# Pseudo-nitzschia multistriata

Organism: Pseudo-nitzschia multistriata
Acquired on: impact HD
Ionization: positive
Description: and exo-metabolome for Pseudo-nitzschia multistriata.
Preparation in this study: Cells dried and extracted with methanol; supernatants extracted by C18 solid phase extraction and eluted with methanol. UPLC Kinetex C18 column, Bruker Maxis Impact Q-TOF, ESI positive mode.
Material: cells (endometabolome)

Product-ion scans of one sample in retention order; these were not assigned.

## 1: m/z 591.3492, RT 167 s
278.1754 999
279.1799 199
233.1133 115

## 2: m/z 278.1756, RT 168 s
191.0630 999
117.0378 598
218.0890 585
233.1143 584
205.0802 531
105.0362 445
91.0180 438
204.0715 376
203.0641 355
155.0593 346
178.0540 334
179.0613 295
192.0681 276
129.0405 233

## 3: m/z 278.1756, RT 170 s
191.0636 999
105.0363 620
218.0885 620
233.1144 547
91.0189 505
117.0379 470
179.0607 453
205.0798 438
155.0585 411
203.0634 344
192.0675 314
178.0539 306
204.0717 305
278.1750 301

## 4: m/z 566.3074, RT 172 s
184.0503 999
104.0731 317
566.3069 155
185.0526 63
124.9695 52
534.2814 51
86.0606 35
137.0313 31
277.1635 30

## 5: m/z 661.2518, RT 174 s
619.2401 999
620.2431 528
559.2173 324
621.2411 253
661.2532 250
560.2196 144
587.2128 109
561.2183 74
588.2159 65
622.2432 51

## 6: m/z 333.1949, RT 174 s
109.0682 999
135.0511 377
163.0483 203
91.0178 78
110.0710 77
107.0525 59
117.0383 49
127.0838 37
133.0723 36
105.0356 31

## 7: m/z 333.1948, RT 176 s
109.0682 999
135.0512 510
163.0488 202
107.0520 152
110.0722 84
127.0819 45
137.0668 44
117.0375 43
136.0558 42

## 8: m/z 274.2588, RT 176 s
274.2582 999
256.2432 223
88.0399 177
106.0521 87
102.0574 60
123.0476 49
254.2310 48
173.1098 47
257.2512 36

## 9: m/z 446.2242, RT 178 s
305.1971 999
306.2023 259
105.0364 245
91.0189 232
133.0715 208
81.0319 143
107.0522 119
121.0684 114
93.0353 109
119.0549 100
79.0164 97
171.0936 92
135.0872 85
95.0504 76

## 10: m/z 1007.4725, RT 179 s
675.2686 999
676.2722 555
677.2739 424
184.0493 307
451.1917 80
510.2585 79
678.2798 77
511.2573 64
489.2774 61
669.3091 57
488.2755 56
657.2636 49

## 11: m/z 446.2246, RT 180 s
305.1988 999
274.2011 251
91.0176 188
105.0361 180
306.2048 140
133.0702 130
147.0889 125
129.0406 99
172.9978 82
79.0165 82
107.0513 81
131.0570 79
145.0733 70
135.0505 67

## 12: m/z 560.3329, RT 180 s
184.0505 999
104.0723 247
560.3294 110
124.9686 74
86.0592 55
185.0537 50
542.3232 35

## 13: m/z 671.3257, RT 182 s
671.3259 999
509.2651 165
184.0502 34
644.2452 28
657.2580 28
524.2283 27
669.3200 26
233.1701 25
643.2335 22
510.2796 20
365.0957 19
325.1408 17
294.1814 17
622.2759 17

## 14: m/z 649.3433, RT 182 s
233.1720 999
215.1592 855
325.2262 461
234.1763 370
135.0857 362
149.1041 335
163.0339 326
145.0236 245
307.2120 237
216.1632 226
147.0875 214
205.1758 197
123.0871 132
173.1089 127

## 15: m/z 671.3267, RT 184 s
671.3245 999
509.2777 140
184.0539 80
637.2596 72
638.2715 62
215.1593 43
510.2750 34
545.2145 32
137.0304 31
506.1945 30
669.3065 30
262.0953 29
625.2717 29
430.1743 29

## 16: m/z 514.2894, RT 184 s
184.0500 999
303.0912 335
104.0731 140
514.2885 115
124.9691 94
185.0521 65
133.0714 62
453.1966 60
304.0963 57
86.0605 53
213.1426 47
377.1323 46
131.0550 35
135.0871 33

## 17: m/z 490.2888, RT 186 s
184.0503 999
104.0735 190
124.9694 100
490.2922 61
185.0534 60
86.0599 58
235.1868 36
217.1779 33

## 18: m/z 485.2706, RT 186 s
213.1434 999
133.0717 837
231.1555 797
147.0895 791
171.0916 458
131.0557 443
145.0737 397
121.0699 337
135.0876 312
91.0183 284
105.0362 274
119.0539 266
157.0750 243
159.0910 192

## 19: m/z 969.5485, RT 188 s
184.0505 999
492.3058 597
231.1548 445
323.2105 425
213.1424 227
493.3086 217
516.3074 169
147.0879 131
185.0514 125
494.3076 121
324.2118 118
517.3083 112
133.0714 98
232.1606 79

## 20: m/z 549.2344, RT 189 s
231.1563 999
213.1438 624
133.0715 512
147.0898 414
323.2090 375
203.1595 202
121.0702 185
171.0914 168
145.0745 165
215.1603 153
214.1474 149
135.0894 149
232.1586 127
107.0537 114

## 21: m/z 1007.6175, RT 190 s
492.3054 999
525.2432 867
516.3087 706
517.3106 463
184.0505 424
493.3103 288
104.0731 250
509.2726 141
522.2712 120
521.2749 116
526.2495 115
498.2906 100
305.1086 94
542.2118 93

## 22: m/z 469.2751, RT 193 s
184.0495 999
104.0735 215
124.9707 110
286.2388 76
285.2326 71
185.0516 65
313.2648 61
95.0501 58
123.0865 57
90.9986 56
450.2911 52

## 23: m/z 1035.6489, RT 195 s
494.3220 999
542.3221 830
184.0495 618
495.3242 322
543.3282 248
104.0730 221
544.3346 98
1035.6484 91
518.3246 75
496.3267 57
476.3116 50
516.3076 48
519.3166 32

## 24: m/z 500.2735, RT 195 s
184.0497 999
186.0530 757
185.0548 576
104.0730 329
187.0584 239
497.3293 184
361.2690 173
86.0596 145
124.9699 139
314.2560 119
147.0905 105
133.0713 94
87.0640 88
479.3143 85

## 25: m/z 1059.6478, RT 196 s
494.3201 999
511.2868 401
184.0506 292
495.3208 186
518.3276 164
104.0738 121
508.3611 95
516.3051 89
517.3081 75
573.2269 75
327.2456 73
567.3211 69
507.3159 59
572.2976 57

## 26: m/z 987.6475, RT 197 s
494.3189 999
184.0493 402
495.3200 378
361.2665 106
511.2874 103
104.0741 95
476.3135 74
496.3281 65
501.2131 61
987.6463 53
502.2930 51
512.2877 49
307.2131 42
235.1881 41

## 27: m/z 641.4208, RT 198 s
641.4210 999
549.3554 952
221.1336 854
165.0661 744
215.1233 655
203.1218 614
157.0747 551
171.0925 508
159.0909 470
149.0691 418
183.0941 409
145.0729 393
550.3590 380
121.0701 376

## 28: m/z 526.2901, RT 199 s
385.2652 999
354.2690 301
386.2693 270
131.0563 230
93.0333 170
105.0368 153
119.0544 149
91.0186 147
145.0730 138
117.0378 122
133.0714 114
143.0566 107
107.0519 106
159.0907 97

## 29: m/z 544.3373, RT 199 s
184.0498 999
104.0730 222
483.2450 106
185.0529 83
124.9702 68
544.3375 60
337.2609 36
505.2290 35
86.0591 32
146.9549 31
484.2465 30

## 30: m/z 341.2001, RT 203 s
159.0547 999
131.0559 293
119.0566 102
91.0198 96
171.0918 95
129.0406 95
160.0577 94
157.0748 91
143.0567 86
169.0752 82
105.0365 74
135.0513 67
156.0681 67
116.0303 58
